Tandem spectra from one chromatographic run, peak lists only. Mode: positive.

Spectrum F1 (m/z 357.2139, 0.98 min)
357.2182[100]
155.0798[93]
268.1654[63]
227.1827[28]
86.0947[26]
260.1647[22]
199.1734[20]
319.1406[20]
203.1415[19]
247.1293[17]
183.1520[16]
156.0838[15]
127.0884[13]
143.1203[13]
175.1138[13]
310.1882[12]
283.1049[12]
292.2353[11]
114.0666[11]
352.6514[11]
125.1001[10]
143.1002[10]
231.1655[10]
293.9977[10]
117.0561[10]
181.1072[10]
348.1939[10]
348.7032[9]
136.0595[9]
171.1166[9]
291.7877[9]
315.9908[9]
326.1349[9]
338.1397[9]
86.0617[9]
163.1118[9]

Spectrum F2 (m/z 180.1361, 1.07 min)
84.0792[100]
86.0945[82]
129.1041[43]
147.1165[20]
180.1357[15]
116.9394[12]
136.0709[11]
87.0987[10]
85.0862[9]
114.9426[9]
147.0811[9]
158.9707[9]
153.1373[8]
166.9514[7]

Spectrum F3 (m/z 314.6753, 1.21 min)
86.0944[100]
143.1142[72]
169.1329[38]
86.0580[33]
175.1214[31]
158.0907[28]
243.1053[27]
215.1343[26]
241.0278[25]
159.0953[22]
310.1830[21]
291.2000[20]
144.0643[20]
112.0896[18]
139.0834[17]
251.1626[17]
145.0927[16]
197.1246[16]
295.1028[16]
271.1953[15]
130.1004[15]
209.1269[15]
282.1382[15]
307.1537[15]
162.0708[14]
227.0984[14]
244.1350[14]
311.1661[14]
169.0892[13]
174.0703[13]
296.1347[13]
88.1052[13]
147.1209[13]
159.0764[13]
288.9869[13]

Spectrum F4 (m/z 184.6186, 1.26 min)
110.0708[100]
166.0600[32]
86.0956[21]
111.0769[17]
141.9570[16]
142.9566[16]
156.0762[13]
138.0634[13]
125.9594[11]
140.1071[9]
127.1210[9]
160.9196[9]
178.1318[8]
183.1060[8]
165.1015[7]
163.9413[7]
101.9493[7]
114.9500[6]
116.9499[6]
134.9604[6]
93.0429[5]
105.9344[5]

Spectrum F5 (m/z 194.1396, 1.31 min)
175.1224[100]
86.0942[64]
154.9752[42]
125.9753[40]
172.0895[38]
127.0946[36]
171.0593[36]
139.9867[35]
135.0429[32]
155.0753[29]
124.1074[26]
166.1054[26]
177.9859[25]
192.0042[24]
118.9525[23]
140.0454[20]
181.8312[13]

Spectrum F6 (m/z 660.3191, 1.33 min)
373.2085[100]
171.0778[85]
660.3243[62]
571.2715[48]
143.0813[35]
171.1136[17]
86.0950[15]
172.0744[14]
256.1654[14]
225.0905[13]
143.1163[12]
159.0722[12]
284.1589[12]
543.2648[11]
374.2080[10]
84.0432[10]
642.3130[8]
203.1486[8]
227.1436[8]
385.2173[8]
226.0906[7]
251.9027[7]
458.1993[7]
86.0585[7]
354.1997[7]
387.6834[7]
553.2683[7]
163.0576[7]
216.0154[6]
130.0245[6]
629.2816[6]
144.0878[6]
142.0476[6]
421.2047[6]
643.3219[6]
163.0377[5]

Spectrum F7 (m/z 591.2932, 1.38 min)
591.2967[100]
332.1413[47]
223.1551[29]
235.0941[16]
474.2555[16]
464.2192[15]
251.1488[14]
178.1331[14]
148.0578[12]
424.7150[11]
474.7585[11]
129.1035[10]
110.0709[10]
361.1974[9]
333.1489[8]
84.0403[8]
224.1557[7]
468.2264[7]
503.7715[7]
518.2725[7]
260.1249[7]
324.1905[6]
84.0740[6]
583.2883[6]
384.9610[6]
405.2065[6]
401.1601[5]
194.0949[5]
466.7396[5]
157.0966[5]
433.2367[5]
484.2014[5]
130.0585[5]
353.0528[5]
407.1872[5]
465.7395[5]

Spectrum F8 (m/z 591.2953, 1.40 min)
591.2948[100]
332.1472[49]
223.1546[29]
110.0694[28]
178.1324[16]
518.2657[12]
424.7202[12]
157.0970[11]
582.8015[10]
333.1614[10]
179.1341[9]
361.1945[9]
517.7718[8]
309.6642[7]
83.0582[6]
129.1010[6]
111.0741[6]
247.1093[6]
189.0307[6]
251.1537[6]
582.3011[5]
314.1344[5]
504.2680[5]
84.0485[5]
501.2182[5]
181.1379[5]
569.3008[5]
474.2484[5]
474.7333[5]
460.2362[5]
239.1478[4]
187.1004[4]
309.0933[4]
140.0719[4]
164.1182[4]
252.1348[4]

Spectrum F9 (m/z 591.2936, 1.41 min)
591.2945[100]
110.0715[53]
332.1497[47]
178.1330[31]
223.1573[26]
333.1372[21]
138.0682[20]
224.1579[20]
239.1530[15]
495.7586[15]
185.0908[15]
517.7582[15]
129.1019[14]
84.0811[14]
171.0716[13]
187.1055[13]
251.1552[13]
460.2074[13]
317.1629[12]
518.2620[11]
474.7571[11]
116.0690[10]
157.0911[10]
235.0879[9]
295.1597[9]
109.0651[9]
206.1278[9]
428.1805[9]
187.0719[8]
259.1484[8]
427.2036[8]
459.7198[8]
186.0911[8]
446.7480[8]
460.2489[7]
512.1890[7]

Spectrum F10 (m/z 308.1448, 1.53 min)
129.1026[100]
84.0819[29]
188.0732[24]
284.1451[24]
150.0630[24]
240.1359[23]
171.1009[19]
102.0534[18]
133.0317[15]
185.0921[14]
205.0916[14]
272.1163[13]
222.1233[12]
221.0880[11]
223.1016[11]
150.1189[11]
170.0638[11]
196.1123[11]
148.0888[11]
211.1263[11]
284.0619[11]
154.0594[10]
104.0437[9]
227.1010[9]
110.0594[9]
201.1063[9]
120.0836[8]
132.0770[8]
134.0346[8]
241.1333[8]
257.0218[8]
264.1063[8]
220.8782[7]

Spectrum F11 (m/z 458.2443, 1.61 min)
360.6904[100]
203.1028[100]
86.0978[47]
261.1249[47]
84.0784[42]
373.1727[36]
361.1857[36]
197.1323[28]
339.2070[26]
116.0679[24]
129.1033[21]
171.0764[19]
136.0767[19]
313.2599[17]
456.2666[17]
129.0681[16]
341.2671[16]
87.1008[15]
169.1328[15]
155.0874[15]
204.1057[14]
240.1360[13]
307.6667[13]
222.1697[12]
367.6941[12]
129.0884[11]
217.0877[11]
343.2126[11]
155.0453[11]
383.2342[11]
399.1718[10]
242.1789[10]
311.2142[10]
340.1883[10]
392.6887[10]
116.0005[10]

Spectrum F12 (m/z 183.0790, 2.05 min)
141.9587[100]
159.9676[35]
179.1162[19]
116.9374[15]
160.0475[14]
109.0658[13]
147.0995[12]
128.9385[12]
86.0954[11]
112.0012[10]
179.0533[9]
100.9438[8]
141.9344[8]
115.9928[8]
97.9667[7]
111.0369[6]
128.9696[6]
90.9473[6]
142.0423[5]
154.1337[5]
113.9659[5]

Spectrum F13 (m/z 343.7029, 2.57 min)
229.1546[100]
214.1293[35]
142.0970[34]
156.0946[21]
169.1078[16]
186.1352[12]
112.0865[12]
230.1579[10]
311.1834[9]
127.0860[9]
120.0802[9]
197.1035[8]
155.0816[7]
217.1331[5]
183.1489[5]
157.1079[4]
216.1332[3]
215.1324[3]

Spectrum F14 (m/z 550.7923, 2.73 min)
230.1135[100]
136.0753[27]
365.2189[20]
155.0819[17]
337.2248[14]
235.1443[13]
231.1162[12]
217.1337[12]
213.0875[10]
116.0700[9]
245.1282[9]
183.1502[9]
263.1387[8]
133.0609[6]
127.0856[6]
252.1334[5]
360.1904[4]
120.0804[4]
86.0957[4]
366.2197[4]
236.1455[3]

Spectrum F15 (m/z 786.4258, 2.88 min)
197.1298[100]
344.1802[84]
786.4298[81]
671.8782[76]
777.4283[60]
169.1352[58]
229.1583[53]
212.1066[47]
230.1189[47]
184.1088[40]
120.0795[40]
84.0428[36]
140.0703[33]
672.8715[31]
245.1185[30]
389.2528[29]
183.1503[29]
116.0667[28]
282.1415[27]
263.1422[24]
508.2721[24]
548.3246[23]
181.0989[22]
227.1058[22]
296.1900[22]
784.3693[22]
647.3666[21]
185.1013[21]
778.4161[21]
624.3859[20]
778.9288[20]
777.9216[19]
202.1199[19]
336.1700[19]
86.0944[18]
381.2141[18]

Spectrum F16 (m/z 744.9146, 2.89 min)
229.1549[100]
437.2036[79]
169.1338[42]
550.2881[34]
624.8759[26]
409.2079[23]
338.1353[22]
625.3770[20]
438.2072[13]
230.1565[13]
607.3105[13]
526.8184[12]
686.4009[9]
197.1263[8]
551.2880[8]
626.3779[8]
155.0831[7]
527.3148[7]
522.2885[6]
241.0814[6]
410.2088[6]
441.7646[6]
170.1376[5]
687.3989[5]
339.1378[5]
527.8227[5]
530.2963[5]
625.8781[5]
217.1307[5]
608.3128[4]
255.1003[4]
470.7730[4]
683.3885[4]
439.2067[4]
183.1514[4]
654.3719[4]

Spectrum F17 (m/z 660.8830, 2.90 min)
344.1828[100]
197.1287[41]
169.1334[33]
245.1251[26]
583.3244[23]
120.0793[20]
227.1017[18]
217.1359[18]
195.1142[17]
395.2669[17]
86.0946[17]
296.1985[17]
183.1465[16]
342.1800[16]
345.1819[16]
229.1189[15]
425.7657[12]
199.1118[11]
126.0539[11]
84.0442[11]
295.1882[10]
343.1918[9]
472.2993[9]
233.1665[9]
455.2736[8]
454.2342[8]
98.0592[8]
393.2458[8]
555.3255[7]
367.2750[7]
211.1406[7]
425.2657[7]
523.8165[7]
427.2657[7]
472.2296[7]
297.1968[7]

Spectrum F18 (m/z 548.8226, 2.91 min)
473.2759[100]
361.2169[50]
140.0708[42]
296.1988[36]
197.1288[35]
169.1328[33]
120.0795[30]
86.0949[28]
395.2685[24]
474.2771[22]
327.1732[21]
230.1151[20]
200.1404[18]
525.3126[17]
212.1017[16]
136.0755[15]
217.1332[15]
426.2372[15]
245.1248[13]
342.1837[13]
352.7064[13]
184.1090[12]
116.0719[11]
202.1196[11]
229.1594[11]
211.1149[11]
523.3302[11]
98.0592[11]
132.1001[11]
312.6879[10]
428.2656[10]
167.1235[9]
393.2330[9]
519.7494[9]
379.6914[8]
157.1002[8]

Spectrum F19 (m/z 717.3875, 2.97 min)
245.1153[100]
508.2762[60]
169.1309[30]
607.3375[24]
381.2109[23]
480.2784[21]
197.1278[20]
409.2079[20]
583.3193[19]
395.2660[17]
292.1303[17]
217.1361[15]
584.3264[14]
199.1078[12]
510.2777[11]
310.1388[11]
608.3348[11]
410.2039[10]
455.2506[10]
355.1682[9]
585.3259[9]
98.0597[9]
358.2170[9]
508.2257[8]
678.6791[8]
126.0520[8]
246.1289[8]
342.1893[8]
170.1358[7]
273.1229[7]
427.2753[6]
152.1063[6]
423.1778[6]
195.1123[6]
343.1777[6]
555.3361[6]

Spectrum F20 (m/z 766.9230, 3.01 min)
508.2749[100]
344.1813[95]
169.1350[59]
607.3434[52]
583.3262[50]
409.2081[47]
509.2809[31]
310.1399[30]
584.3277[30]
197.1278[27]
245.1279[26]
217.1328[26]
381.2136[26]
455.2674[25]
120.0801[25]
342.1799[24]
227.1022[21]
292.1294[19]
199.1068[15]
608.3481[15]
345.1803[13]
427.2693[13]
195.1121[13]
229.1192[12]
395.2665[11]
480.2773[11]
410.2095[10]
472.2930[9]
382.2118[8]
296.1964[8]
579.3466[8]
268.2018[8]
266.1095[8]
293.1296[8]
472.2379[7]
181.1015[7]

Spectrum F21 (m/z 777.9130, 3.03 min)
607.3516[100]
508.2757[99]
509.2789[47]
169.1320[42]
381.2134[35]
310.1449[33]
344.1895[32]
583.3165[31]
409.2045[28]
608.3434[28]
629.3229[27]
577.3096[26]
509.2442[23]
229.1144[23]
245.1154[22]
197.1333[18]
252.0838[17]
460.1998[17]
227.1052[17]
263.1435[16]
326.1844[16]
213.0962[16]
120.0810[16]
345.1861[15]
296.1901[15]
601.3251[15]
266.1212[15]
494.2316[15]
316.0678[14]
397.2343[13]
721.3578[13]
263.0544[13]
302.1912[13]
449.2561[13]
717.2867[13]
403.2154[13]

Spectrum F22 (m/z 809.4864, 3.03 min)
473.2751[100]
474.2773[34]
245.1309[16]
211.1412[15]
120.0799[14]
638.3558[13]
376.2215[12]
279.1698[10]
308.2015[10]
183.1471[9]
217.1338[8]
475.2874[8]
126.0540[7]
263.1341[7]
167.1148[7]
572.3443[7]
199.1122[6]
184.1513[6]
621.8802[6]
280.1657[6]
169.1327[6]
409.2523[5]
751.4379[5]
573.8526[5]
342.1865[5]
523.8266[5]
622.3762[5]
377.2345[5]
804.8621[5]
343.1892[4]
86.0948[4]
183.2120[4]
361.2308[4]
421.2924[4]
141.0701[4]
544.2054[4]

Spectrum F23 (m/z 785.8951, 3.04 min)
785.8981[100]
169.1341[35]
297.1421[25]
500.2786[23]
359.0789[17]
736.3300[17]
531.2029[16]
732.3196[14]
181.0832[13]
633.2450[13]
181.0260[12]
611.2306[12]
297.0447[12]
218.1384[12]
229.1170[12]
405.9878[12]
693.7124[12]
198.0838[11]
361.0340[11]
364.1979[11]
582.2336[11]
212.0966[11]
751.9026[11]
193.0004[10]
352.0776[10]
458.2458[10]
478.2222[10]
777.9155[10]
140.0654[10]
334.1356[10]
341.1552[10]
384.1919[10]
428.2280[10]
506.2208[10]
588.6688[10]
701.2001[10]

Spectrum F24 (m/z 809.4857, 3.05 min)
473.2763[100]
474.2778[31]
342.1856[11]
376.2261[9]
211.1432[9]
120.0791[8]
217.1329[8]
621.8699[7]
572.3483[6]
573.3470[6]
523.8224[6]
183.1467[6]
314.1862[6]
360.1962[6]
409.2437[6]
279.1652[5]
475.2824[4]
167.1159[4]
638.3448[4]
126.0509[4]
308.1996[4]
86.0955[4]
751.4393[4]
195.1136[4]
510.3029[4]
263.1385[3]
769.7977[3]
620.3427[3]
169.1301[3]

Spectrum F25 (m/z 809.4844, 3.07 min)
473.2760[100]
474.2727[24]
376.2191[22]
572.3555[10]
245.1305[8]
377.2281[7]
183.1501[7]
211.1486[7]
751.4395[7]
195.1104[7]
638.3569[5]
621.8610[5]
468.1281[5]
573.8504[5]
807.8653[4]
217.1388[4]
197.1256[4]
573.3427[4]
524.2958[4]
807.3919[4]
265.1069[4]
711.3152[4]
195.0760[4]
360.1948[4]
380.1386[4]
538.3091[4]
200.0953[3]
473.0266[3]
483.2895[3]
523.8214[3]
279.1642[3]
523.2866[3]
193.9990[3]
287.1351[3]
312.1869[3]
740.6829[3]

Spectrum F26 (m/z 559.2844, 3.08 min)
559.2864[100]
502.7396[20]
503.2443[12]
85.0274[7]
241.1247[7]
429.2064[6]
474.2014[6]
358.1905[6]
230.1634[6]
550.2802[5]
229.1568[5]
453.2347[5]
503.7350[5]
120.0791[4]
133.9800[4]
384.1864[4]
348.1819[4]
160.9926[4]
324.1947[4]
376.1266[4]
486.2256[4]
537.2686[4]
455.2557[4]
395.1080[4]
551.9420[4]
184.0313[4]
227.1620[4]
444.2353[4]
86.0953[4]
153.0553[4]
332.0040[4]
358.6839[4]
178.0780[3]
369.6877[3]
373.6941[3]
418.6597[3]

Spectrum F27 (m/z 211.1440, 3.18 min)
211.1462[100]
133.0102[14]
140.0135[11]
138.0714[11]
152.0359[10]
128.9611[10]
181.0678[9]
183.1354[9]
93.0665[8]
98.0649[8]
188.0559[8]
129.9840[8]
167.0094[7]
155.1501[6]
154.0721[6]
152.9833[5]

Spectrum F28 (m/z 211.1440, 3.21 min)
211.1407[100]
114.0918[16]
183.1468[11]
86.0988[7]
95.0843[6]
169.0770[6]
201.1256[5]
154.0748[5]
129.9788[4]
132.9762[4]
121.1023[3]
164.0726[3]

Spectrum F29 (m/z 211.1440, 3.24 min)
211.1417[100]
86.0958[11]
183.1509[11]
98.0592[8]
166.9970[8]
167.0907[7]
167.1545[7]
151.0540[6]
138.1259[6]
136.0084[5]
150.9415[5]
155.1425[4]

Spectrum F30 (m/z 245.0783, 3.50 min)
245.0781[100]
211.9961[13]
218.9654[12]
154.0709[10]
206.1228[9]
75.0558[8]
120.0659[8]
222.9642[8]
84.9604[8]
204.9335[8]
161.0080[7]
112.0497[7]
74.9723[6]
120.0812[6]
111.1128[5]

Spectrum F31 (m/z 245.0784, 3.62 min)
245.0799[100]
154.0740[12]
120.0812[10]
143.9730[7]
230.0959[5]
103.0209[5]
121.0822[5]
233.0822[4]
207.0416[4]
98.0597[4]
233.0099[4]
95.0845[4]
164.9165[3]
225.0430[3]
181.0906[2]

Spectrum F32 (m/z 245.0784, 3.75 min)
154.0722[100]
221.0136[83]
172.8551[73]
139.1533[68]
98.0587[65]
194.1328[60]
156.0295[58]
189.1175[58]
125.0703[55]
195.9962[50]
225.9547[50]
128.1063[48]
120.0775[45]
172.1116[45]
226.9442[33]

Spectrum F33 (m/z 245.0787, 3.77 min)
245.0767[100]
169.0115[18]
139.0124[16]
97.0383[14]
120.0916[14]
160.9896[13]
86.0964[12]
136.9199[10]
154.0719[10]
154.0920[10]
120.0775[10]
181.1002[9]
205.1332[8]
181.1650[6]

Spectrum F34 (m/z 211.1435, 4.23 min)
211.1413[100]
114.0923[17]
183.1527[14]
86.0979[12]
123.1249[10]
84.0147[10]
143.9947[9]
155.1569[9]
154.0252[9]
165.1039[8]
90.8987[8]
149.0207[7]
164.9859[7]
110.0738[6]

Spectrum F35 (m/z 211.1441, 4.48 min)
211.1457[100]
100.0710[12]
182.0599[9]
84.9571[9]
183.1450[9]
200.0523[9]
86.0963[8]
166.1219[7]
160.0004[6]
125.9830[6]
130.9956[5]
202.9440[5]

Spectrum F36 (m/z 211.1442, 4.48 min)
211.1456[100]
170.0117[11]
157.9424[10]
165.1413[10]
134.9666[9]
171.1340[9]
86.0980[9]
182.0246[9]
167.0366[8]
189.0561[8]
111.0888[8]
137.0710[8]
133.0065[7]
155.1509[7]
183.1500[6]
182.1078[5]
86.0845[5]
184.8916[5]

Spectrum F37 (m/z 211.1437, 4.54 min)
211.1417[100]
98.0576[15]
172.1815[14]
116.9904[11]
154.0427[11]
164.9668[9]
184.1316[9]
139.1309[8]
156.1606[8]
186.9889[8]
149.0233[8]
154.0770[8]
86.0947[7]
185.0258[5]

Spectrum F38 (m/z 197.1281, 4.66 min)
197.1315[100]
154.0714[20]
115.9566[19]
176.0285[15]
156.9823[12]
98.9763[11]
169.1451[10]
174.0731[9]
127.0870[8]
149.0138[6]
157.8817[5]
99.9870[4]

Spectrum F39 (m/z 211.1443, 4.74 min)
211.1455[100]
86.0939[14]
199.0866[12]
98.0611[9]
95.0701[8]
114.1002[8]
181.0770[8]
140.1376[7]
95.0879[7]
167.0350[6]
165.0009[6]
123.0412[5]

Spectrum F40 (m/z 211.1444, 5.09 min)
211.1416[100]
86.0973[17]
185.1655[10]
150.0314[10]
156.1578[9]
126.9908[9]
183.1454[8]
156.0840[7]

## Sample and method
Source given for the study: Homo sapiens
Mass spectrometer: maXis
Study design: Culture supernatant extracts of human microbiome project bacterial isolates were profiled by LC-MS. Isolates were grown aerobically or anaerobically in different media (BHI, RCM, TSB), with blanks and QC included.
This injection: extract: SPE, 100% methanol elution; setting: aerobic; medium: brain heart infusion broth; method: C18 reverse phase, positive ESI, maXis Impact HD; material: culture supernatant; strain: Staphylococcus warneri SK66
Title: HMP cultures full set
